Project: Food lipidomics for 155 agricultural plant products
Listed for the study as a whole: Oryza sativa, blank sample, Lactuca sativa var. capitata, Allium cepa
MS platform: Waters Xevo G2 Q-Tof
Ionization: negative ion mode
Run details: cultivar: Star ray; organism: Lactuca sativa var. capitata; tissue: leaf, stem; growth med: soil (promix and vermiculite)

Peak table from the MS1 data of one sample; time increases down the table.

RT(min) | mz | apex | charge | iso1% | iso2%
7.37 | 180.837 | 7.0e2 | - | - | -
7.37 | 691.434 | 2.3e2 | - | - | -
7.37 | 699.488 | 1.6e2 | - | - | -
7.37 | 672.462 | 4.6e2 | - | - | -
7.37 | 123.055 | 2.0e2 | - | - | -
7.37 | 1445.962 | 3.6e2 | - | - | -
7.38 | 195.811 | 3.9e2 | - | - | -
7.38 | 769.436 | 2.4e2 | - | - | -
7.38 | 842.596 | 2.2e2 | - | - | -
7.38 | 729.429 | 1.8e2 | - | - | -
7.38 | 672.473 | 6.4e2 | - | - | -
7.38 | 187.942 | 3.0e2 | - | - | -
7.38 | 139.003 | 1.8e2 | - | - | -
7.38 | 955.777 | 1.6e2 | - | - | -
7.39 | 106.037 | 2.5e2 | - | - | -
7.39 | 955.757 | 2.2e2 | - | - | -
7.39 | 930.760 | 1.7e2 | - | - | -
7.39 | 106.043 | 4.1e2 | - | - | -
7.40 | 199.806 | 3.0e2 | - | - | -
7.40 | 946.724 | 1.8e2 | - | - | -
7.40 | 1448.948 | 3.3e2 | - | - | -
7.40 | 182.839 | 1.9e2 | - | - | -
7.40 | 146.966 | 1.6e2 | - | - | -
7.41 | 194.929 | 1.8e2 | - | - | -
7.41 | 562.535 | 5.0e2 | - | - | -
7.41 | 937.537 | 4.7e2 | - | - | -
7.41 | 691.446 | 3.6e2 | - | - | -
7.41 | 320.718 | 3.0e2 | - | - | -
7.42 | 673.480 | 3.6e2 | - | - | -
7.42 | 941.735 | 4.4e2 | - | - | -
7.42 | 195.815 | 3.7e2 | - | - | -
7.42 | 1449.967 | 2.1e2 | - | - | -
7.42 | 231.932 | 1.6e2 | - | - | -
7.43 | 696.472 | 6.2e2 | - | - | -
7.43 | 144.885 | 3.1e2 | - | - | -
7.43 | 791.422 | 2.7e2 | - | - | -
7.43 | 758.469 | 2.7e2 | - | - | -
7.43 | 769.429 | 2.4e2 | - | - | -
7.43 | 789.413 | 1.6e2 | - | - | -
7.44 | 322.709 | 3.8e2 | - | - | -
7.44 | 562.515 | 3.3e2 | - | - | -
7.44 | 698.481 | 1.8e2 | - | - | -
7.44 | 942.743 | 3.0e2 | - | - | -
7.44 | 673.468 | 2.9e2 | - | - | -
7.44 | 123.060 | 2.3e2 | - | - | -
7.44 | 320.718 | 2.2e2 | - | - | -
7.45 | 793.420 | 1.8e2 | - | - | -
7.45 | 197.809 | 6.7e2 | - | - | -
7.46 | 954.508 | 2.0e2 | - | - | -
7.46 | 802.570 | 2.7e2 | - | - | -
7.47 | 219.841 | 2.7e2 | - | - | -
7.47 | 699.626 | 1.7e2 | - | - | -
7.47 | 952.519 | 4.7e2 | - | - | -
7.47 | 955.771 | 4.2e2 | - | - | -
7.47 | 144.879 | 3.4e2 | - | - | -
7.47 | 562.528 | 2.5e2 | - | - | -
7.47 | 1443.923 | 2.2e2 | - | - | -
7.47 | 862.714 | 1.9e2 | - | - | -
7.47 | 692.446 | 1.8e2 | - | - | -
7.47 | 691.423 | 4.1e2 | - | - | -
7.47 | 829.704 | 2.2e2 | - | - | -
7.48 | 710.634 | 5.2e2 | - | - | -
7.48 | 870.604 | 3.3e2 | - | - | -
7.48 | 951.531 | 2.3e2 | - | - | -
7.49 | 1449.980 | 2.9e2 | - | - | -
7.49 | 195.810 | 5.0e2 | - | - | -
7.49 | 955.752 | 4.6e2 | - | - | -
7.49 | 673.481 | 3.5e2 | - | - | -
7.49 | 935.742 | 2.2e2 | - | - | -
7.49 | 697.477 | 4.6e2 | - | - | -
7.49 | 769.438 | 2.0e2 | - | - | -
7.50 | 629.579 | 4.1e2 | - | - | -
7.50 | 756.445 | 1.6e2 | - | - | -
7.50 | 961.750 | 1.9e2 | - | - | -
7.51 | 933.737 | 5.3e2 | - | - | -
7.51 | 1447.973 | 4.5e2 | - | - | -
7.51 | 670.457 | 1.7e2 | - | - | -
7.51 | 199.806 | 2.2e2 | - | - | -
7.51 | 139.007 | 2.0e2 | - | - | -
7.52 | 937.537 | 3.7e2 | - | - | -
7.52 | 959.755 | 2.3e2 | - | - | -
7.52 | 758.459 | 1.7e2 | - | - | -
7.52 | 197.806 | 4.0e2 | - | - | -
7.52 | 1449.000 | 1.7e2 | - | - | -
7.52 | 699.501 | 3.5e2 | - | - | -
7.52 | 561.531 | 3.2e2 | - | - | -
7.52 | 793.443 | 2.9e2 | - | - | -
7.52 | 144.886 | 1.7e2 | - | - | -
7.52 | 842.577 | 1.6e2 | - | - | -
7.53 | 123.055 | 6.2e2 | - | - | -
7.53 | 969.783 | 5.6e2 | - | - | -
7.53 | 975.832 | 2.2e2 | - | - | -
7.53 | 157.930 | 2.0e2 | - | - | -
7.53 | 939.536 | 4.1e2 | - | - | -
7.54 | 959.733 | 2.3e2 | - | - | -
7.54 | 951.508 | 2.0e2 | - | - | -
7.54 | 694.457 | 6.6e2 | - | - | -
7.54 | 195.810 | 5.2e2 | - | - | -
7.54 | 137.037 | 1.6e2 | - | - | -
7.55 | 187.945 | 2.6e2 | - | - | -
